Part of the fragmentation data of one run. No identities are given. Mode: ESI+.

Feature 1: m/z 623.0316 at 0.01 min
  m/z (Th)       Int.
   540.007        100
   623.032         88
   477.989         38
   558.017         34
   455.986         22
   475.993         22
   393.968         20
   415.973         14
   541.011         12
   413.978         12

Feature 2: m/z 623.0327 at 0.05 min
  m/z (Th)       Int.
   540.005        100
   623.031         94
   477.990         44
   558.019         32
   393.970         22
   455.986         21
   475.992         21
   413.979         15
   415.975         14
   541.004         12

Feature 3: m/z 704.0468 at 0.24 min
  m/z (Th)       Int.
   226.948        100
   158.962         30
   643.992         11
   260.900         10
   258.900         10
   200.964         10
   362.912          9
   430.915          9
   288.916          8
   294.935          8

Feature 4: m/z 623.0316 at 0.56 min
  m/z (Th)       Int.
   540.007        100
   623.032         89
   477.991         40
   558.016         35
   393.969         25
   475.991         23
   455.987         19
   415.973         16
   331.955         15
   413.976         14

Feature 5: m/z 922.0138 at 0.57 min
  m/z (Th)       Int.
   922.012        100
   789.978          4
   639.204          4
   432.013          4
   301.149          3
   232.084          3
   623.911          3

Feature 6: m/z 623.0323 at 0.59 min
  m/z (Th)       Int.
   540.005        100
   623.032         97
   477.991         44
   558.019         41
   393.970         27
   475.995         25
   455.988         23
   415.973         19
   413.976         16
   541.012         14

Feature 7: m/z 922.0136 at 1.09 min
  m/z (Th)       Int.
   922.015        100
   716.507          4
   790.009          4
   301.140          4
   301.119          3
   406.344          3
   678.005          3
   622.043          3
   433.945          2
   672.771          2

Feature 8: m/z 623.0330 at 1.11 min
  m/z (Th)       Int.
   540.003        100
   623.032         91
   477.989         43
   558.017         36
   393.968         24
   475.992         23
   455.987         20
   415.974         18
   413.975         16
   331.951         14

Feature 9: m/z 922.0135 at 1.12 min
  m/z (Th)       Int.
   922.016        100
   301.138         13

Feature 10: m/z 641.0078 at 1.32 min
  m/z (Th)       Int.
   602.023        100
   601.954         59
   603.030         48
   602.964         25
   533.000         23

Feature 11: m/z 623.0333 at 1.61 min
  m/z (Th)       Int.
   540.006        100
   623.031         90
   477.989         40
   558.019         31
   393.969         25
   475.991         22
   455.985         19
   415.971         14
   413.979         14
   331.956         13

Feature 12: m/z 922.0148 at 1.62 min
  m/z (Th)       Int.
   922.016        100
   301.142          9
   790.005          4

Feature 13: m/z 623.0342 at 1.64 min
  m/z (Th)       Int.
   623.031        100
   540.007         99
   477.988         38
   558.018         36
   393.970         31
   475.993         25
   455.985         21
   413.975         16
   331.952         14
   415.974         14

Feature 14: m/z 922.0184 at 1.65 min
  m/z (Th)       Int.
   922.015        100
   301.138          3
   677.967          3
   643.987          2
   146.984          2

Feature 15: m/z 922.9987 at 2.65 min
  m/z (Th)       Int.
   301.073        100
   302.081         12
   302.060         10
   923.006          9
   303.078          5

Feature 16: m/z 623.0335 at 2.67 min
  m/z (Th)       Int.
   623.031        100
   540.006         92
   477.991         39
   558.019         35
   455.986         25
   475.991         24
   393.967         19
   413.977         17
   415.967         13
   331.954         11

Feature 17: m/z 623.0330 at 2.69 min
  m/z (Th)       Int.
   540.006        100
   623.034         91
   477.989         43
   558.015         35
   393.969         25
   455.987         22
   475.995         22
   413.975         17
   331.956         15
   415.972         14

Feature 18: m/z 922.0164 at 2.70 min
  m/z (Th)       Int.
   922.013        100
   301.072         94
   302.069         15
   303.076          7
   644.022          5
   279.080          4

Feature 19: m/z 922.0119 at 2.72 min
  m/z (Th)       Int.
   922.012        100
   301.072         57
   302.074          7
   301.147          5
   303.062          3
   789.988          3
   595.893          3
   677.988          3
   467.421          3
   301.004          3

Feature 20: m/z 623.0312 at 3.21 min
  m/z (Th)       Int.
   540.005        100
   623.032         90
   477.989         46
   558.016         33
   475.993         23
   455.987         21
   393.971         20
   415.970         15
   413.974         15
   331.957         11

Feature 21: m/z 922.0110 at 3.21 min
  m/z (Th)       Int.
   922.020        100
   301.134         10
   789.978          5
   789.921          4
   680.027          3
   210.047          3

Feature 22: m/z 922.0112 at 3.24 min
  m/z (Th)       Int.
   922.014        100
   301.138         11
   303.114          5
   789.992          4
   522.022          4
   631.793          3
   503.097          3

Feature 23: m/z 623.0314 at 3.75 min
  m/z (Th)       Int.
   540.006        100
   623.032         94
   477.990         45
   558.016         35
   455.990         25
   393.971         24
   475.993         22
   413.976         15
   415.970         15
   541.011         14

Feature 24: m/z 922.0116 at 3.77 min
  m/z (Th)       Int.
   922.016        100
   560.267          6
   789.986          4
   554.259          4
   554.202          4
   409.136          3
   561.281          3
   403.100          3

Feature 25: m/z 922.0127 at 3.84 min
  m/z (Th)       Int.
   922.012        100
   583.040          4
   603.052          3
   614.204          3
   559.236          3
   868.725          3
   673.104          3
   527.054          3

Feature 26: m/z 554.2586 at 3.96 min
  m/z (Th)       Int.
   148.002        100
   518.245         41
   500.249         39
   536.216         26
   501.253         18
   482.238         16
   536.162         12
   519.227         11
   520.253         11
   393.240         11

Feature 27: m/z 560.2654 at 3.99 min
  m/z (Th)       Int.
   560.261        100
   558.240         12
   338.103          5
   319.241          5
   252.193          5
   209.145          5

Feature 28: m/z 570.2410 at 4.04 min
  m/z (Th)       Int.
   570.244        100
   552.237         14
   534.218          8
   554.222          7
   568.225          6
   560.250          4
   500.204          4
   474.338          4
   535.195          4
   555.240          4

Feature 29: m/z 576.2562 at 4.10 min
  m/z (Th)       Int.
   576.257        100
   554.232         10
   536.239          9
   573.245          8
   325.252          7
   537.239          5
   522.212          5
   161.131          4
   522.246          4
   197.983          4

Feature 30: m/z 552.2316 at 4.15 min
  m/z (Th)       Int.
   552.230        100
   148.006         13
   536.257         13
   500.244         11
   199.987         11
   536.213          7
   343.112          6
   174.133          6
   518.258          6
   303.896          6

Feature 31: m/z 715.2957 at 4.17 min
  m/z (Th)       Int.
   337.114        100
   369.138         24
   338.115         19
   370.148          7
   339.127          5

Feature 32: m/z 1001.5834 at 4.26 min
  m/z (Th)       Int.
   480.277        100
   450.264         32
   481.280         25
   462.264         10
   451.271          9
   482.279          8
   498.288          7

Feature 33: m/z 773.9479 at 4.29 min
  m/z (Th)       Int.
   480.276        100
   481.280         31
   498.287         13
   482.278          9
   462.267          7
   516.298          6

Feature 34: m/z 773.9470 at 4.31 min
  m/z (Th)       Int.
   480.276        100
   481.280         28
   498.288         11
   462.266          9
   482.277          8
   516.299          5

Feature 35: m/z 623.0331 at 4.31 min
  m/z (Th)       Int.
   540.006        100
   623.032         96
   477.991         38
   558.017         37
   475.994         22
   393.972         21
   455.987         18
   415.971         14
   413.977         14
   541.011         12

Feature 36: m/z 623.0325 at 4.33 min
  m/z (Th)       Int.
   540.006        100
   623.032         98
   477.989         39
   558.018         33
   475.994         25
   393.969         22
   455.986         18
   413.976         14
   541.011         13
   415.972         13

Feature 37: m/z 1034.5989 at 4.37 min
  m/z (Th)       Int.
   480.276        100
   481.280         32
   462.266         15
   482.278         11
   498.287         11
   516.297          7
   463.267          5
   520.270          4

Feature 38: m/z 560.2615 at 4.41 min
  m/z (Th)       Int.
   560.262        100
   126.021         10
   558.232          9
   524.248          8
   542.220          8
   558.277          6
   557.202          4
   159.111          4
   338.219          4
   542.264          4

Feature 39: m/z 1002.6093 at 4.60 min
  m/z (Th)       Int.
   464.281        100
   465.285         32
   482.292         14
   466.282          9
   483.295          5

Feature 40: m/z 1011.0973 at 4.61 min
  m/z (Th)       Int.
   464.281        100
   522.284         86
   482.293         40
   465.284         30
   523.289         27
   500.303         16
   483.296         13
   466.282         10
   504.275          9
   524.291          9

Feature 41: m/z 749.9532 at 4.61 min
  m/z (Th)       Int.
   464.281        100
   465.285         28
   482.292         11
   466.282         10

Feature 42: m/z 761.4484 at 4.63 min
  m/z (Th)       Int.
   464.281        100
   522.285         57
   465.282         29
   504.272         27
   486.262         26
   523.286         18
   482.292         16
   466.281          9
   505.279          8
   487.266          6

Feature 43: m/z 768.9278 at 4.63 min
  m/z (Th)       Int.
   464.281        100
   465.287         29
   522.284         18
   466.286         10
   504.276          8
   482.294          8
   523.289          7
   486.265          6
   502.234          6
   339.265          4

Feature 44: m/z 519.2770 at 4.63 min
  m/z (Th)       Int.
   486.264        100
   464.279         73
   148.003         56
   502.229         41
   504.272         25
   465.283         23
   339.271         19
   201.162         18
   487.269         11
   215.178         11

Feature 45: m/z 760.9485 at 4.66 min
  m/z (Th)       Int.
   464.281        100
   522.286         57
   465.285         26
   504.271         26
   486.264         23
   523.288         16
   482.292         12
   466.285          9
   505.276          8
   487.262          6

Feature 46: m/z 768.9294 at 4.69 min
  m/z (Th)       Int.
   464.283        100
   465.285         29
   522.285         28
   486.266         14
   504.271         14
   466.279         10
   523.288          9
   482.286          5

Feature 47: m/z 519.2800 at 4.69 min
  m/z (Th)       Int.
   486.264        100
   464.282         68
   148.003         59
   502.229         32
   504.272         26
   465.285         23
   339.264         11
   201.162         11
   503.233         10
   487.261         10

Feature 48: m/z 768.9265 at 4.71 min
  m/z (Th)       Int.
   464.281        100
   522.285         32
   465.283         24
   504.272         17
   523.294          9
   339.267          9
   486.253          7
   466.283          7
   482.300          7
   502.236          5

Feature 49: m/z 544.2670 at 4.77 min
  m/z (Th)       Int.
   544.268        100
   526.246          4
   527.242          3
   524.220          2
   542.213          2
   518.206          2
   538.256          2
   121.100          2
   542.259          2
   147.118          2

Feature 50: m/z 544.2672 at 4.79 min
  m/z (Th)       Int.
   544.267        100
   542.235          3
   502.241          2
   509.187          2
   526.251          2
   202.175          2
   140.084          1
   503.191          1

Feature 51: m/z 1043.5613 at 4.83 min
  m/z (Th)       Int.
   544.266        100
   545.268         38
   544.207         24
   464.279         16
   522.278         15
   546.262         12
   523.297         12
   504.280         11
   504.243          8
   545.214          8

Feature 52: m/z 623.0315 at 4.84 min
  m/z (Th)       Int.
   540.006        100
   623.032         84
   477.986         41
   558.015         35
   393.971         23
   455.987         23
   475.992         21
   413.976         15
   331.952         13
   415.972         13

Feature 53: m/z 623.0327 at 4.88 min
  m/z (Th)       Int.
   540.004        100
   623.031         90
   477.987         39
   558.015         35
   455.987         23
   475.990         20
   393.970         17
   541.005         15
   415.973         15
   331.953         14

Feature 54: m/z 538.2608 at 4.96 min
  m/z (Th)       Int.
   148.001        100
   502.249         85
   520.238         83
   503.256         81
   184.074         45
   255.215         34
   521.277         32
   175.149         32
   126.022         29
   173.129         28

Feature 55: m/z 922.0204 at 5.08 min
  m/z (Th)       Int.
   922.024        100
   140.066         75
   414.297         17
   415.298         13
   473.256          8
   560.283          7
   141.060          7
   472.259          7
   474.254          7
   693.331          7

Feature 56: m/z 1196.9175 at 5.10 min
  m/z (Th)       Int.
   414.294        100
   415.299         30
   432.302         11
   805.611          5
   433.313          4

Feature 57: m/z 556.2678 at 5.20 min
  m/z (Th)       Int.
   556.267        100
   525.242          3
   524.233          3
   148.010          3
   540.234          2
   503.311          1
   444.180          1
   554.242          1
   502.244          1
   536.240          1

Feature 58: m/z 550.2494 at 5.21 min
  m/z (Th)       Int.
   536.234        100
   518.226         35
   537.244         35
   550.248         31
   538.238         13
   519.224         11
   500.175          8
   500.215          8
   484.231          6
   148.001          5

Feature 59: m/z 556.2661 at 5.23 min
  m/z (Th)       Int.
   556.262        100
   524.244          5
   554.249          4
   236.056          3
   142.940          3
   537.212          2
   525.204          2
   148.002          2
   184.076          2
   183.101          2

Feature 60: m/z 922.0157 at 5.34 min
  m/z (Th)       Int.
   922.013        100
   301.142         10
   528.275          7
   259.972          6
   135.002          5
   774.161          5
   185.977          5
   920.019          5

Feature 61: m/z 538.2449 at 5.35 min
  m/z (Th)       Int.
   441.335        100
   538.244         38
   440.323         30
   459.339         28
   502.244         25
   442.332         24
   439.306         21
   148.003         19
   379.296         11
   504.328         10

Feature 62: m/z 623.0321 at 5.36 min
  m/z (Th)       Int.
   540.004        100
   623.033         84
   477.990         38
   558.021         36
   455.988         26
   393.970         25
   475.991         20
   413.976         19
   541.009         15
   415.973         14

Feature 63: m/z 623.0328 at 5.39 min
  m/z (Th)       Int.
   540.004        100
   623.033         84
   477.987         43
   558.016         38
   393.972         26
   455.984         21
   475.993         20
   415.973         18
   413.978         15
   541.008         14

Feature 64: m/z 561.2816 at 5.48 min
  m/z (Th)       Int.
   142.938        100
   561.287         20
   148.003         16
   441.338         10
   528.313          9
   442.331          5
   526.307          4
   160.949          4

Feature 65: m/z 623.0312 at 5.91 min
  m/z (Th)       Int.
   540.005        100
   623.032         89
   477.989         43
   558.012         34
   475.994         27
   393.971         24
   455.988         20
   415.973         14
   413.971         12
   331.951         10

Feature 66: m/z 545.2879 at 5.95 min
  m/z (Th)       Int.
   142.938        100
   184.075         91
   104.103         20
   146.982         20
   185.080          9
   339.287          7
   363.301          7
   339.266          5
   318.246          5
   543.264          5

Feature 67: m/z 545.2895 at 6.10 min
  m/z (Th)       Int.
   142.937        100
   184.073         23
   545.290         22
   485.264         12
   160.945         10
   146.980          8
   104.104          7
   486.271          6
   339.277          5
   485.212          5

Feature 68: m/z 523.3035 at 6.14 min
  m/z (Th)       Int.
   184.075        100
   339.284         18
   425.337         14
   104.104         13
   443.342         11
   148.001          9
   407.332          9
   339.254          8
   155.007          8
   185.074          8

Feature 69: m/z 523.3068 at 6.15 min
  m/z (Th)       Int.
   184.073        100
   339.286         21
   425.323         16
   148.005         13
   124.999         12
   340.288         10
   443.352          9
   104.104          8
   407.323          7
   487.264          7

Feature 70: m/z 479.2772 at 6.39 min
  m/z (Th)       Int.
   381.311        100
   382.307         38
   250.211         33
   245.220         26
   161.098         21
   189.160         18
   175.116         13
   107.085         12
   147.086         12
   189.130         11

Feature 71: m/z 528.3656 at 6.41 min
  m/z (Th)       Int.
   301.141        100
   184.074         24
   302.144         20
   245.076          9
   302.107          9
   319.137          5
   303.145          5
   330.949          4

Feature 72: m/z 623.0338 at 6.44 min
  m/z (Th)       Int.
   540.003        100
   623.035         96
   558.016         38
   477.984         36
   475.995         26
   393.965         23
   455.987         19
   413.977         18
   415.971         13
   541.005         12

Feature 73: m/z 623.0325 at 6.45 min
  m/z (Th)       Int.
   540.006        100
   623.033         87
   477.986         53
   558.013         34
   455.986         27
   393.973         25
   475.992         24
   415.972         20
   331.957         15
   413.981         15

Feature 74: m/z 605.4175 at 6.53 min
  m/z (Th)       Int.
   605.425        100
   544.258          6

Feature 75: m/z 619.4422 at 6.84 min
  m/z (Th)       Int.
   619.442        100
   540.009         49
   477.987         27
   558.013         15
   393.968         12
   415.969          9
   475.993          8
   455.984          8
   413.979          5
   331.959          5

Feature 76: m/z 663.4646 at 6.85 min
  m/z (Th)       Int.
   663.462        100
   135.003          5
   104.105          5
   184.071          5
   133.097          4
   200.958          4
   337.269          3
   325.933          3
   388.927          3

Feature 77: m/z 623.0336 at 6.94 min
  m/z (Th)       Int.
   540.006        100
   623.030         83
   477.988         32
   558.013         30
   475.995         29
   455.991         25
   393.970         22
   413.980         19
   331.953         13
   351.964         11

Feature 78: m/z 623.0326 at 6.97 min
  m/z (Th)       Int.
   540.003        100
   623.032         85
   477.989         45
   558.018         34
   393.969         31
   455.987         30
   475.992         24
   331.953         22
   413.978         21
   415.974         19

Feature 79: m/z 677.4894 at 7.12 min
  m/z (Th)       Int.
   677.487        100
   184.072         14
   200.942         14
   425.216          4
   104.092          4

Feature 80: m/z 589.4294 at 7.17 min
  m/z (Th)       Int.
   589.426        100
   304.258         54
   305.263         50
   306.266          8
   305.210          6
   305.141          3
   309.209          3
   135.003          2
   309.177          2

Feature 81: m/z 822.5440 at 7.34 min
  m/z (Th)       Int.
   184.070        100
   639.496         32
   763.486         25
   185.081         18
   765.501         13
   640.506         12
   641.513         10
   226.950         10
   639.387          6
   146.984          6

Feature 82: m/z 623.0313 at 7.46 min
  m/z (Th)       Int.
   540.003        100
   623.033         83
   477.992         48
   393.971         34
   558.017         33
   475.989         32
   541.013         21
   455.993         21
   413.977         20
   331.952         18

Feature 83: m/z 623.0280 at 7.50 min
  m/z (Th)       Int.
   623.031        100
   540.002         96
   477.992         61
   393.970         29
   558.010         28
   413.980         21
   475.998         21
   455.981         19
   331.952         15
   541.008         15

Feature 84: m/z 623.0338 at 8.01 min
  m/z (Th)       Int.
   623.035        100
   540.001        100
   558.018         45
   477.990         40
   393.973         26
   475.994         25
   413.982         21
   415.974         20
   455.984         18
   331.944         14

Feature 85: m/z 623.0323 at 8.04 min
  m/z (Th)       Int.
   623.033        100
   540.002         95
   477.985         38
   475.994         28
   558.010         26
   393.969         24
   331.954         20
   540.990         13
   415.970         13
   413.977         13

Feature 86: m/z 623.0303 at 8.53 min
  m/z (Th)       Int.
   540.005        100
   623.039         88
   477.984         46
   558.004         33
   475.999         25
   413.970         24
   393.967         22
   455.988         20
   415.970         19
   331.946         18

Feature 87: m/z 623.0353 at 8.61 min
  m/z (Th)       Int.
   540.003        100
   623.031         96
   477.992         56
   558.013         52
   393.969         40
   331.956         28
   475.967         23
   455.989         20
   540.991         19
   557.962         19

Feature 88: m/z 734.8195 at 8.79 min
  m/z (Th)       Int.
   184.073        100
   226.946         27
   200.950         19
   158.960         11
   185.073          9
   336.924          9
   270.976          6

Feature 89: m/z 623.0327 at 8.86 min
  m/z (Th)       Int.
   540.002        100
   623.033         92
   477.976         44
   226.953         40
   475.990         36
   558.019         33
   216.924         29
   393.964         22
   413.985         21
   415.965         19

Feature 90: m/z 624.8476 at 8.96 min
  m/z (Th)       Int.
   622.027        100
   540.008         15
   623.029         15
   226.952         13
   477.988         10
   216.924          7
   158.960          6
   558.004          5
   415.975          5
   200.949          5

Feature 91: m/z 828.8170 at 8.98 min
  m/z (Th)       Int.
   226.951        100
   216.922         39
   184.074         36
   158.966         34
   352.895         12
   336.911         11
   239.098         11
   167.051         11
   420.883         11
   270.979         11

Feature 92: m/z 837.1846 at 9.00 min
  m/z (Th)       Int.
   226.952        100
   837.196         69
   362.926         27
   200.952         18
   430.903         17
   146.977         16
   158.962         14
   216.923         12
   652.597          9
   326.890          9

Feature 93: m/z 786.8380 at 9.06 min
  m/z (Th)       Int.
   184.072        100
   226.951         18
   200.952         13
   378.918          9
   185.075          9
   242.940          9
   310.928          9
   216.921          9
   242.834          5
   158.966          4

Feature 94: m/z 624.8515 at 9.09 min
  m/z (Th)       Int.
   622.031        100
   623.019         24
   216.922         19
   540.009         17
   226.951         15
   477.988         10
   558.027          9
   158.960          9
   218.918          8
   621.909          6

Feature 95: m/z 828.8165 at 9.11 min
  m/z (Th)       Int.
   226.951        100
   216.921         32
   184.075         20
   200.956         18
   415.024         14
   286.968         11
   299.062         10
   352.894         10
   420.884         10
   355.068          8

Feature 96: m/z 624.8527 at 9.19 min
  m/z (Th)       Int.
   622.030        100
   216.922         24
   226.950         22
   623.034         19
   540.010         19
   158.965         14
   200.947          8
   558.014          7
   393.979          5
   218.920          5

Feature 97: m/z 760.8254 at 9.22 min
  m/z (Th)       Int.
   184.072        100
   226.951         54
   216.926         17
   185.076          9
   158.962          9
   218.921          9
   200.949          7
   184.028          6
   352.895          5
   336.923          5

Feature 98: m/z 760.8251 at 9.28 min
  m/z (Th)       Int.
   184.073        100
   226.949         38
   216.921         29
   158.962         12
   185.077         11
   200.947          8
   218.925          6
   184.035          6
   352.892          5

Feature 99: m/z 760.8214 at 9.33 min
  m/z (Th)       Int.
   184.072        100
   226.953         39
   216.925         29
   158.963         12
   185.077         10
   352.898          8
   218.924          7
   227.955          4

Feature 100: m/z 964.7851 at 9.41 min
  m/z (Th)       Int.
   226.951        100
   158.964         27
   352.896         26
   420.884         26
   200.953         24
   216.922         23
   430.917         17
   422.891         12
   488.889         10
   362.925         10

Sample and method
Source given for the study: animalia
Acquired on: maXis
Preparation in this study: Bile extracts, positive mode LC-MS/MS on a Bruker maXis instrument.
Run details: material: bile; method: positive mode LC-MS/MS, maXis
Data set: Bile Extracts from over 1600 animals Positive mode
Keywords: Bile Acids, Animals, Bile Salts
